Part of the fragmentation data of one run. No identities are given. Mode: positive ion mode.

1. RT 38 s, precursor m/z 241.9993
153.0085:53 154.9665:18 155.0045:18 162.9931:100 163.9956:20 164.9910:13 172.9769:13 182.9918:16 190.9885:75 191.9877:12 192.9769:18 210.9886:23 218.9828:50 220.9772:12

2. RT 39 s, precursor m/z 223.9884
144.9821:13 153.0090:80 154.0098:14 155.0074:13 162.9935:100 163.9935:24 164.9917:14 181.0048:16 182.0056:7 186.0091:10 190.9882:19 191.9888:6 192.9874:7 218.9830:6

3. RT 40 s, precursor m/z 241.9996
153.0090:71 154.0104:13 162.9939:100 163.9937:16 164.9898:20 166.9974:11 172.9776:10 181.0037:10 190.9872:73 191.9893:22 192.9778:11 210.9884:25 218.9836:23 219.9854:12

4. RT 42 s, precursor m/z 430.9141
158.9630:28 168.9666:5 216.9224:6 226.9507:5 270.9856:8 363.0331:100 364.0393:15 364.1229:5 365.1040:7

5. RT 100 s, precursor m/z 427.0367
197.0548:7 201.0908:7 212.0538:12 223.1066:7 225.0861:6 241.1179:9 244.0807:11 251.1033:8 254.0924:6 269.1125:100 271.1273:47 285.1066:7 299.1252:9 427.0357:37

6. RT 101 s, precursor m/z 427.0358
168.0666:9 213.0870:10 237.0872:12 240.1044:11 241.1166:15 244.0820:8 257.0775:9 269.1125:100 270.1167:17 271.1282:61 272.1309:14 285.1088:16 299.1260:21 427.0363:61

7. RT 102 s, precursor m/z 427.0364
212.0544:13 237.0860:8 239.1033:10 241.1190:10 244.0804:8 257.0751:10 269.1118:100 270.1158:13 271.1286:49 283.1247:7 285.1086:8 299.1230:19 300.1287:8 427.0355:29

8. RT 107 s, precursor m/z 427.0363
160.0856:8 225.0903:10 241.1164:10 253.0813:8 253.1212:12 257.0756:12 269.1127:100 270.1151:17 271.1281:42 283.1292:11 299.1199:12 301.1034:11 319.0785:10 427.0340:28

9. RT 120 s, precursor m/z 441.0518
155.0701:9 223.1073:15 239.1020:8 253.1230:8 271.0930:8 283.1291:100 284.1311:11 285.1452:43 286.1478:9 297.1429:12 299.1234:8 313.1374:13 314.1438:8 441.0500:40

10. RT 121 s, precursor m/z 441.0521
223.1084:17 229.0882:12 237.0881:10 265.1176:12 267.1331:12 271.0918:15 283.1286:100 284.1320:15 285.1437:54 286.1469:10 299.1256:17 313.1403:20 314.1474:10 441.0517:49

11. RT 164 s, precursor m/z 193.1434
147.0547:100 148.0580:21 149.1060:5 162.0922:6 176.0334:12 176.0806:5 178.0871:5

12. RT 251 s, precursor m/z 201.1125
153.0009:3 156.0791:2 157.0876:12 168.0789:2 170.0961:100 171.1018:29 172.1075:2 175.0617:2 184.1094:3 185.1189:2

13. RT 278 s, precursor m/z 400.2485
171.1149:13 191.1067:9 199.1111:12 201.0900:13 203.1068:9 217.0854:10 219.1015:10 229.1221:12 231.1000:11 247.0967:9 259.1320:12 261.1122:11 275.1297:9 400.2475:100

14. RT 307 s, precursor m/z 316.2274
145.0986:3 149.0612:4 149.0962:3 159.0796:5 161.0958:4 168.0051:8 186.0153:6 214.1584:67 215.1623:9 229.1817:56 230.1845:18 302.0416:100 303.0446:17 316.2265:61

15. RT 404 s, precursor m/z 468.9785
159.0796:3 168.0054:4 169.0127:14 173.0968:2 174.0670:38 175.0736:9 176.0784:2 185.0953:2 211.0721:2 231.1371:3 241.1237:3 300.9735:3 326.9494:4 468.9778:100

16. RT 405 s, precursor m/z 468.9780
153.0894:7 169.0139:19 174.0667:53 175.0745:17 203.0688:6 225.1278:9 231.1003:8 257.1169:10 273.1092:8 283.1299:9 297.1487:10 345.1706:8 401.1927:8 468.9780:100

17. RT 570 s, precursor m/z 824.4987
170.1173:5 244.1544:13 313.2721:20 315.1722:3 482.3825:100 483.3889:17 484.3892:4 500.3952:4 582.3231:3

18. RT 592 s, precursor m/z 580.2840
149.0185:2 169.0471:2 175.1481:3 230.9918:11 249.0051:8 271.2037:2 341.0515:8 353.2653:100 354.2703:20 481.3144:7 580.2861:4

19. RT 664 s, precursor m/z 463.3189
147.1165:3 151.1096:4 151.1472:5 161.1327:4 165.1252:4 169.1213:4 171.1376:100 175.1495:3 217.1942:16 235.2064:8 267.2296:3 299.2568:18 300.2579:4 363.2529:4

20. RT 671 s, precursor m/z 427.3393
145.0995:5 155.1058:5 171.1164:4 275.2388:5 425.2869:16 427.3387:100

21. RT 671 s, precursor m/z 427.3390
425.2878:15 427.3383:100

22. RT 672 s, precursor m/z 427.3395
182.9212:4 212.1995:5 425.2874:21 427.3398:100

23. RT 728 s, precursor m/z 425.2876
162.9975:38 357.1481:5 385.1758:8 425.2870:100

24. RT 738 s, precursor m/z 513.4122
162.9974:27 235.0187:6 339.1557:7 385.1784:5 513.4114:100

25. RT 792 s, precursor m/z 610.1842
162.9981:9 167.0556:15 235.0199:9 239.0943:25 240.1006:8 266.9989:10 281.0509:10 285.0095:18 299.0606:34 355.0692:100 356.0718:20 357.0670:15 373.0839:8 418.9962:20

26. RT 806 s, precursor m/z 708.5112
327.9532:4 495.2635:15 551.3248:57 552.3309:16 607.3900:100 608.3950:25 609.3912:5 663.4519:68 664.4560:33

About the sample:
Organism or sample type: Synechococcus sp.
Acquired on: maXis
Material: seawater DOM plus 15 ug algae extract (medium algae proportion)
Extract: PPL solid phase extract in 50% methanol
Method: positive mode, MS2, maXis
Study: DOM LCMS Interlab Ring Trial - Lab 10
Tags: Interlab DOM LCMS ring trial
Accession: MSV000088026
